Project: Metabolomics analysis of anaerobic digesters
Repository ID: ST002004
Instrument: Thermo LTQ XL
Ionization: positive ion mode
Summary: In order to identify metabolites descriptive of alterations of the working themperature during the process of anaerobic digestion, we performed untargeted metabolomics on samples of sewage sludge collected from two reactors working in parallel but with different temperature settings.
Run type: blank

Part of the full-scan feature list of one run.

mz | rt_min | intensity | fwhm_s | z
120.966 | 12.88 | 1.5e4 | 9 | -
114.893 | 12.90 | 7.2e3 | 17 | -
112.895 | 12.91 | 2.2e4 | 35 | -
164.090 | 12.91 | 1.1e4 | 6 | -
306.263 | 12.91 | 7.0e3 | 12 | -
289.113 | 12.93 | 2.5e4 | 12 | -
286.100 | 12.93 | 2.1e4 | 12 | -
435.250 | 12.93 | 1.4e4 | 55 | -
382.028 | 12.93 | 9.1e3 | 8 | -
192.141 | 12.94 | 1.4e5 | 135 | 1
178.125 | 12.94 | 7.2e4 | 94 | -
269.100 | 12.94 | 2.7e4 | 10 | -
287.121 | 12.94 | 1.9e4 | 15 | -
286.130 | 12.94 | 1.5e4 | 7 | -
164.082 | 12.94 | 9.2e3 | 8 | -
166.106 | 12.96 | 3.0e5 | 29 | -
74.096 | 12.96 | 2.8e5 | 54 | -
224.128 | 12.96 | 1.5e4 | 47 | -
164.106 | 12.97 | 1.5e5 | 9 | -
286.122 | 12.97 | 5.9e4 | 21 | -
83.060 | 12.97 | 1.0e4 | 6 | -
525.864 | 12.97 | 8.2e3 | 14 | -
447.640 | 12.97 | 5.7e3 | 9 | -
324.076 | 12.99 | 3.9e4 | 9 | -
370.295 | 12.99 | 7.1e3 | 8 | -
146.099 | 13.00 | 1.9e4 | 30 | -
523.302 | 13.00 | 1.3e4 | 36 | -
345.170 | 13.00 | 1.2e4 | 12 | -
163.133 | 13.00 | 1.0e4 | 12 | -
268.083 | 13.00 | 7.9e3 | 4 | -
326.067 | 13.02 | 6.8e4 | 6 | 1
114.091 | 13.02 | 1.1e4 | 6 | -
193.144 | 13.02 | 1.1e4 | 13 | -
286.044 | 13.02 | 1.0e4 | 24 | -
268.097 | 13.03 | 5.2e4 | 20 | -
164.119 | 13.03 | 2.8e4 | 8 | -
164.124 | 13.03 | 2.0e4 | 12 | -
164.095 | 13.03 | 1.7e4 | 17 | -
158.985 | 13.03 | 9.6e3 | 4 | -
130.058 | 13.03 | 8.7e3 | 15 | -
184.045 | 13.03 | 7.6e3 | 12 | -
60.057 | 13.03 | 7.1e3 | 20 | -
150.094 | 13.05 | 2.5e4 | 41 | -
164.094 | 13.05 | 1.4e4 | 42 | -
286.128 | 13.06 | 1.6e4 | 13 | -
328.064 | 13.06 | 9.1e3 | 8 | -
346.076 | 13.06 | 7.2e3 | 11 | -
164.106 | 13.08 | 1.1e5 | 5 | -
286.106 | 13.08 | 4.1e4 | 20 | -
164.079 | 13.08 | 2.8e4 | 17 | -
286.183 | 13.08 | 1.1e4 | 21 | -
61.047 | 13.08 | 1.0e4 | 4 | -
450.219 | 13.11 | 8.9e3 | 13 | -
288.117 | 13.12 | 3.4e4 | 18 | -
414.321 | 13.12 | 9.2e3 | 7 | -
158.154 | 13.14 | 1.0e4 | 6 | -
611.173 | 13.14 | 8.2e3 | 9 | -
370.295 | 13.14 | 7.7e3 | 16 | -
168.122 | 13.14 | 7.0e3 | 5 | -
60.045 | 13.14 | 7.0e3 | 6 | -
139.990 | 13.14 | 5.9e3 | 10 | -
164.106 | 13.15 | 8.6e4 | 6 | -
326.068 | 13.15 | 5.9e4 | 13 | -
324.077 | 13.15 | 1.5e4 | 19 | -
309.099 | 13.17 | 9.7e3 | 29 | -
164.140 | 13.18 | 2.5e4 | 4 | -
164.123 | 13.20 | 1.4e4 | 16 | -
77.004 | 13.20 | 1.2e4 | 51 | -
194.138 | 13.20 | 5.5e3 | 5 | -
88.075 | 13.21 | 2.0e5 | 29 | -
64.015 | 13.23 | 1.4e5 | 16 | -
286.103 | 13.23 | 1.2e4 | 4 | -
287.121 | 13.23 | 1.2e4 | 7 | -
130.058 | 13.23 | 8.3e3 | 4 | -
192.141 | 13.24 | 1.6e5 | 56 | -
114.893 | 13.24 | 1.1e4 | 3 | -
60.057 | 13.24 | 9.0e3 | 11 | -
138.938 | 13.24 | 8.8e3 | 5 | -
357.989 | 13.24 | 8.2e3 | 9 | -
178.125 | 13.26 | 6.5e4 | 53 | -
112.895 | 13.26 | 2.0e4 | 14 | -
98.975 | 13.26 | 1.7e4 | 6 | -
163.133 | 13.26 | 7.0e3 | 7 | -
158.012 | 13.27 | 9.2e4 | 4 | -
289.113 | 13.27 | 1.9e4 | 40 | -
168.122 | 13.27 | 1.1e4 | 16 | -
326.074 | 13.27 | 8.4e3 | 10 | -
147.097 | 13.27 | 6.7e3 | 14 | -
158.996 | 13.29 | 1.9e5 | 4 | -
326.067 | 13.29 | 4.5e4 | 18 | -
146.094 | 13.29 | 1.9e4 | 6 | -
262.041 | 13.29 | 1.4e4 | 7 | -
149.117 | 13.29 | 9.2e3 | 11 | -
365.157 | 13.29 | 6.5e3 | 9 | -
200.017 | 13.30 | 1.6e4 | 16 | -
164.129 | 13.30 | 8.9e3 | 12 | -
324.062 | 13.32 | 2.0e4 | 7 | -
286.098 | 13.32 | 1.4e4 | 21 | -
200.013 | 13.32 | 1.1e4 | 4 | -
83.060 | 13.32 | 7.3e3 | 6 | -
158.996 | 13.33 | 2.9e5 | 8 | -
183.548 | 13.33 | 1.0e4 | 6 | -
270.094 | 13.33 | 8.4e3 | 14 | -
196.952 | 13.35 | 2.5e5 | 56 | 1
218.996 | 13.35 | 2.1e4 | 25 | -
192.052 | 13.35 | 1.8e4 | 12 | -
141.005 | 13.35 | 1.5e4 | 45 | -
222.005 | 13.35 | 1.3e4 | 10 | -
164.107 | 13.36 | 1.9e5 | 6 | -
158.986 | 13.36 | 1.5e4 | 7 | -
166.116 | 13.36 | 1.0e4 | 5 | -
268.093 | 13.36 | 6.2e3 | 8 | -
384.082 | 13.38 | 5.2e4 | 45 | -
164.049 | 13.38 | 2.9e4 | 160 | -
146.094 | 13.38 | 2.8e4 | 12 | -
114.091 | 13.38 | 1.6e4 | 10 | -
286.129 | 13.38 | 1.5e4 | 28 | -
200.015 | 13.38 | 1.3e4 | 43 | -
200.042 | 13.38 | 1.3e4 | 10 | -
282.013 | 13.38 | 1.2e4 | 12 | -
213.934 | 13.38 | 1.0e4 | 9 | -
130.058 | 13.38 | 9.9e3 | 12 | -
307.488 | 13.38 | 9.6e3 | 7 | -
321.130 | 13.38 | 7.1e3 | 4 | -
98.975 | 13.39 | 2.3e4 | 12 | -
338.968 | 13.39 | 1.1e4 | 18 | -
224.128 | 13.39 | 9.3e3 | 9 | -
158.012 | 13.41 | 1.5e5 | 12 | -
277.478 | 13.41 | 1.6e4 | 15 | -
269.101 | 13.41 | 1.1e4 | 35 | -
202.055 | 13.41 | 8.0e3 | 9 | -
306.264 | 13.41 | 7.5e3 | 14 | -
305.087 | 13.42 | 2.9e4 | 20 | -
286.100 | 13.42 | 1.7e4 | 20 | -
164.115 | 13.44 | 5.9e4 | 16 | -
200.030 | 13.44 | 1.1e4 | 11 | -
164.138 | 13.44 | 9.0e3 | 4 | -
301.984 | 13.44 | 7.7e3 | 11 | -
356.472 | 13.45 | 1.6e4 | 11 | -
193.141 | 13.45 | 1.1e4 | 25 | -
104.107 | 13.45 | 1.1e4 | 18 | -
81.520 | 13.45 | 1.0e4 | 11 | -
177.006 | 13.45 | 9.7e3 | 20 | -
194.702 | 13.45 | 8.4e3 | 32 | -
267.172 | 13.45 | 7.1e3 | 35 | -
326.067 | 13.46 | 4.4e4 | 17 | -
164.171 | 13.46 | 3.1e4 | 157 | -
289.114 | 13.46 | 1.4e4 | 5 | -
286.125 | 13.46 | 1.2e4 | 11 | -
278.955 | 13.48 | 1.0e4 | 4 | -
164.083 | 13.48 | 8.2e3 | 12 | -
109.076 | 13.48 | 6.3e3 | 10 | -
158.996 | 13.49 | 2.9e5 | 4 | 1
164.122 | 13.49 | 1.8e4 | 14 | -
523.302 | 13.49 | 1.2e4 | 23 | -
370.295 | 13.49 | 9.5e3 | 7 | -
164.106 | 13.51 | 1.4e5 | 7 | -
286.122 | 13.51 | 3.9e4 | 14 | -
286.108 | 13.51 | 3.4e4 | 4 | -
192.544 | 13.51 | 1.5e4 | 18 | -
223.010 | 13.51 | 7.6e3 | 4 | -
130.058 | 13.51 | 5.5e3 | 5 | -
158.985 | 13.52 | 1.6e4 | 19 | -
100.112 | 13.52 | 1.0e4 | 31 | -
358.012 | 13.52 | 9.0e3 | 17 | -
419.277 | 13.52 | 8.3e3 | 7 | -
255.939 | 13.52 | 7.3e3 | 7 | -
64.015 | 13.54 | 1.6e5 | 31 | -
164.105 | 13.54 | 5.5e4 | 17 | -
391.284 | 13.54 | 1.2e4 | 70 | -
164.128 | 13.54 | 8.9e3 | 8 | -
149.117 | 13.54 | 8.0e3 | 11 | -
105.042 | 13.54 | 7.7e3 | 10 | -
158.996 | 13.55 | 3.4e5 | 18 | 1
88.075 | 13.55 | 2.1e5 | 35 | -
98.975 | 13.55 | 3.0e4 | 8 | -
143.994 | 13.55 | 1.1e4 | 28 | -
237.945 | 13.55 | 8.1e3 | 4 | -
139.992 | 13.55 | 5.4e3 | 4 | -
60.063 | 13.57 | 2.3e4 | 18 | -
320.522 | 13.57 | 9.1e3 | 7 | -
164.599 | 13.57 | 6.5e3 | 4 | -
183.047 | 13.58 | 6.9e4 | 28 | -
200.026 | 13.58 | 2.8e4 | 29 | -
202.056 | 13.60 | 8.3e3 | 9 | -
200.018 | 13.61 | 2.8e4 | 10 | -
98.975 | 13.61 | 2.6e4 | 9 | -
75.099 | 13.61 | 8.0e3 | 6 | -
81.044 | 13.61 | 5.7e3 | 10 | -
320.523 | 13.63 | 1.1e4 | 15 | -
139.998 | 13.63 | 8.2e3 | 7 | -
139.989 | 13.63 | 7.9e3 | 9 | -
267.172 | 13.63 | 6.6e3 | 14 | -
326.067 | 13.64 | 3.0e4 | 23 | -
269.099 | 13.64 | 1.1e4 | 12 | -
324.061 | 13.64 | 1.1e4 | 14 | -
320.979 | 13.64 | 7.3e3 | 12 | -
268.098 | 13.66 | 2.7e4 | 6 | -
183.548 | 13.66 | 1.3e4 | 5 | -
81.988 | 13.67 | 5.3e4 | 20 | -
59.059 | 13.67 | 2.6e4 | 11 | -
158.985 | 13.67 | 2.0e4 | 5 | -
256.952 | 13.67 | 1.8e4 | 22 | -
262.041 | 13.67 | 1.6e4 | 25 | -
354.907 | 13.67 | 1.0e4 | 26 | -
98.965 | 13.67 | 7.4e3 | 8 | -
153.519 | 13.67 | 6.1e3 | 5 | -
185.021 | 13.67 | 5.8e3 | 5 | -
175.001 | 13.69 | 1.6e4 | 44 | -
286.100 | 13.69 | 1.5e4 | 11 | -
257.968 | 13.69 | 1.1e4 | 16 | -
196.918 | 13.69 | 1.0e4 | 12 | -
256.955 | 13.70 | 6.0e3 | 10 | -
167.110 | 13.72 | 1.6e4 | 18 | -
100.112 | 13.72 | 9.9e3 | 10 | -
290.512 | 13.72 | 9.6e3 | 12 | -
345.170 | 13.72 | 6.3e3 | 7 | -
402.047 | 13.73 | 1.2e4 | 10 | -
355.991 | 13.73 | 1.1e4 | 51 | -
164.082 | 13.73 | 1.0e4 | 8 | -
80.993 | 13.75 | 1.1e4 | 53 | -
59.047 | 13.75 | 5.4e3 | 12 | -
164.079 | 13.76 | 3.0e4 | 18 | -
164.120 | 13.76 | 2.0e4 | 38 | -
256.947 | 13.76 | 1.2e4 | 37 | -
81.520 | 13.76 | 1.1e4 | 14 | -
139.989 | 13.76 | 9.8e3 | 21 | -
213.934 | 13.76 | 8.5e3 | 12 | -
141.113 | 13.76 | 7.1e3 | 8 | -
98.975 | 13.78 | 2.9e4 | 15 | -
414.322 | 13.78 | 9.6e3 | 9 | -
301.984 | 13.78 | 8.9e3 | 23 | -
159.970 | 13.78 | 8.3e3 | 12 | -
168.122 | 13.78 | 7.6e3 | 12 | -
214.084 | 13.78 | 6.4e3 | 6 | -
164.123 | 13.79 | 1.5e4 | 18 | -
83.060 | 13.79 | 8.8e3 | 14 | -
164.079 | 13.81 | 2.5e4 | 5 | -
193.143 | 13.81 | 1.0e4 | 19 | -
370.295 | 13.81 | 8.2e3 | 17 | -
164.106 | 13.82 | 1.6e5 | 10 | -
286.108 | 13.82 | 3.2e4 | 6 | -
166.115 | 13.82 | 2.2e4 | 4 | -
200.042 | 13.82 | 1.3e4 | 24 | -
197.955 | 13.82 | 8.7e3 | 6 | -
309.095 | 13.82 | 6.4e3 | 8 | -
218.996 | 13.84 | 2.2e4 | 18 | -
158.985 | 13.84 | 1.8e4 | 30 | -
357.989 | 13.84 | 1.1e4 | 23 | -
200.030 | 13.84 | 8.1e3 | 6 | -
207.159 | 13.85 | 1.3e4 | 53 | -
164.133 | 13.85 | 9.5e3 | 20 | -
147.097 | 13.85 | 8.7e3 | 4 | -
199.941 | 13.85 | 6.0e3 | 6 | -
158.983 | 13.88 | 2.0e4 | 4 | -
114.091 | 13.88 | 1.4e4 | 12 | -
166.116 | 13.88 | 1.4e4 | 24 | -
286.098 | 13.88 | 1.2e4 | 9 | -
176.139 | 13.88 | 7.9e3 | 18 | -
326.068 | 13.90 | 2.9e4 | 23 | -
199.001 | 13.91 | 8.5e4 | 59 | -
164.140 | 13.91 | 3.0e4 | 8 | -
164.079 | 13.91 | 2.8e4 | 6 | -
146.099 | 13.91 | 1.9e4 | 22 | -
158.001 | 13.91 | 1.1e4 | 8 | -
130.059 | 13.91 | 1.0e4 | 28 | -
139.990 | 13.91 | 9.5e3 | 6 | -
302.305 | 13.91 | 9.5e3 | 8 | -
98.965 | 13.91 | 8.8e3 | 9 | -
261.047 | 13.91 | 8.2e3 | 8 | -
146.094 | 13.93 | 2.3e4 | 12 | -
163.132 | 13.93 | 9.9e3 | 18 | -
102.033 | 13.94 | 7.6e3 | 10 | -
320.524 | 13.95 | 1.3e4 | 5 | -
255.940 | 13.95 | 1.2e4 | 20 | -
278.955 | 13.95 | 9.7e3 | 15 | -
286.254 | 13.95 | 7.5e3 | 21 | -
199.180 | 13.97 | 1.7e4 | 28 | -
164.105 | 13.98 | 6.4e4 | 15 | -
282.013 | 13.98 | 1.1e4 | 34 | -
414.320 | 13.98 | 7.6e3 | 8 | -
98.975 | 14.00 | 3.0e4 | 8 | -
200.996 | 14.00 | 2.6e4 | 64 | -
157.974 | 14.00 | 1.8e4 | 47 | -
223.010 | 14.00 | 8.0e3 | 6 | -
158.996 | 14.01 | 3.2e5 | 15 | 1
325.073 | 14.03 | 4.0e4 | 20 | -
218.996 | 14.03 | 2.0e4 | 10 | -
164.129 | 14.03 | 1.5e4 | 9 | -
523.302 | 14.03 | 1.0e4 | 19 | -
81.520 | 14.03 | 1.0e4 | 9 | -
66.150 | 14.03 | 9.9e3 | 7 | -
207.488 | 14.03 | 8.5e3 | 12 | -
158.001 | 14.03 | 7.7e3 | 5 | -
98.975 | 14.04 | 2.7e4 | 14 | -
286.127 | 14.04 | 1.5e4 | 23 | -
139.991 | 14.04 | 1.1e4 | 17 | -
201.020 | 14.04 | 9.1e3 | 12 | -
141.113 | 14.04 | 7.8e3 | 13 | -
286.107 | 14.06 | 2.4e4 | 12 | -
90.525 | 14.06 | 1.7e4 | 6 | -
138.938 | 14.06 | 1.4e4 | 42 | -
143.994 | 14.06 | 9.8e3 | 7 | -
158.980 | 14.06 | 8.3e3 | 16 | -
98.964 | 14.06 | 6.9e3 | 10 | -
82.970 | 14.06 | 5.6e3 | 12 | -
200.018 | 14.07 | 2.2e4 | 14 | -
256.949 | 14.07 | 1.3e4 | 26 | -
99.091 | 14.07 | 1.2e4 | 32 | -
324.061 | 14.09 | 1.4e4 | 38 | -
193.143 | 14.10 | 1.4e4 | 12 | -
288.117 | 14.12 | 2.0e4 | 17 | -
164.132 | 14.12 | 1.1e4 | 8 | -
66.150 | 14.12 | 9.7e3 | 13 | -
164.141 | 14.12 | 9.4e3 | 6 | -
257.968 | 14.12 | 7.2e3 | 10 | -
60.057 | 14.12 | 6.7e3 | 7 | -
164.097 | 14.13 | 1.9e4 | 12 | -
196.917 | 14.13 | 1.0e4 | 6 | -
59.047 | 14.13 | 5.7e3 | 9 | -
59.061 | 14.15 | 2.4e4 | 12 | -
449.218 | 14.15 | 1.6e4 | 6 | -
297.965 | 14.15 | 1.4e4 | 17 | -
98.965 | 14.15 | 1.2e4 | 7 | -
83.060 | 14.15 | 8.6e3 | 8 | -
77.071 | 14.16 | 1.8e4 | 12 | -
164.125 | 14.16 | 1.3e4 | 18 | -
109.076 | 14.16 | 9.0e3 | 9 | -
200.032 | 14.18 | 1.1e4 | 7 | -
146.094 | 14.19 | 2.9e4 | 4 | -
146.093 | 14.21 | 3.6e4 | 18 | -
193.144 | 14.21 | 9.7e3 | 11 | -
155.154 | 14.21 | 8.0e3 | 12 | -
180.104 | 14.21 | 7.3e3 | 7 | -
64.015 | 14.22 | 1.5e5 | 67 | -
81.988 | 14.22 | 4.9e4 | 19 | -
158.985 | 14.22 | 1.7e4 | 36 | -
112.895 | 14.22 | 1.4e4 | 8 | -
100.112 | 14.22 | 9.5e3 | 17 | -
105.042 | 14.22 | 7.3e3 | 10 | -
164.079 | 14.24 | 1.8e4 | 8 | -
200.042 | 14.25 | 1.0e4 | 9 | -
325.073 | 14.27 | 3.9e4 | 10 | -
479.276 | 14.27 | 1.8e4 | 6 | -
278.955 | 14.27 | 8.5e3 | 24 | -
118.086 | 14.28 | 2.1e4 | 12 | -
183.548 | 14.28 | 7.8e3 | 7 | -
74.096 | 14.30 | 2.4e5 | 44 | -
158.012 | 14.30 | 1.7e5 | 16 | -
474.974 | 14.30 | 1.7e4 | 31 | -
164.129 | 14.30 | 8.4e3 | 9 | -
200.018 | 14.31 | 3.1e4 | 10 | 1
98.975 | 14.31 | 2.7e4 | 4 | -
286.122 | 14.31 | 2.6e4 | 23 | -
147.095 | 14.31 | 6.9e3 | 8 | -
197.955 | 14.33 | 1.2e4 | 19 | -
164.128 | 14.34 | 1.2e4 | 11 | -
139.991 | 14.34 | 9.5e3 | 10 | -
186.043 | 14.36 | 1.5e4 | 12 | -
183.061 | 14.37 | 4.1e4 | 18 | -
81.520 | 14.37 | 1.6e4 | 8 | -
112.895 | 14.37 | 1.4e4 | 18 | -
90.525 | 14.37 | 1.3e4 | 7 | -
406.202 | 14.37 | 7.4e3 | 11 | -
184.045 | 14.38 | 9.0e4 | 18 | -
180.978 | 14.38 | 3.3e4 | 24 | -
326.068 | 14.38 | 3.3e4 | 32 | -
120.966 | 14.38 | 1.6e4 | 10 | -
158.001 | 14.38 | 7.8e3 | 15 | -
325.073 | 14.40 | 3.0e4 | 18 | -
282.013 | 14.40 | 2.5e4 | 38 | -
202.056 | 14.40 | 2.1e4 | 20 | -
193.142 | 14.40 | 1.2e4 | 16 | -
158.996 | 14.41 | 3.5e5 | 8 | -
101.071 | 14.41 | 4.2e4 | 66 | -
271.539 | 14.41 | 8.2e3 | 7 | -
165.050 | 14.43 | 3.6e4 | 20 | -
164.079 | 14.43 | 2.8e4 | 18 | -
164.140 | 14.43 | 2.6e4 | 20 | -
212.087 | 14.43 | 1.3e4 | 36 | -
300.024 | 14.43 | 9.2e3 | 13 | -
256.946 | 14.43 | 9.2e3 | 16 | -
192.052 | 14.44 | 2.5e4 | 21 | -
458.347 | 14.44 | 9.8e3 | 37 | -
75.100 | 14.44 | 9.2e3 | 23 | -
200.014 | 14.46 | 1.6e4 | 4 | -
269.097 | 14.46 | 1.2e4 | 14 | -
83.060 | 14.46 | 7.9e3 | 11 | -
196.918 | 14.46 | 7.8e3 | 4 | -
164.106 | 14.47 | 1.4e5 | 5 | -
176.139 | 14.47 | 1.1e4 | 12 | -
98.975 | 14.49 | 3.4e4 | 13 | -
218.996 | 14.49 | 2.5e4 | 12 | -
288.117 | 14.50 | 1.8e4 | 21 | -
201.072 | 14.50 | 1.5e4 | 21 | -
201.020 | 14.53 | 1.1e4 | 33 | -
200.063 | 14.53 | 8.0e3 | 9 | -
158.012 | 14.55 | 3.1e5 | 15 | -
178.125 | 14.55 | 4.2e4 | 72 | -
301.008 | 14.55 | 1.6e4 | 14 | -
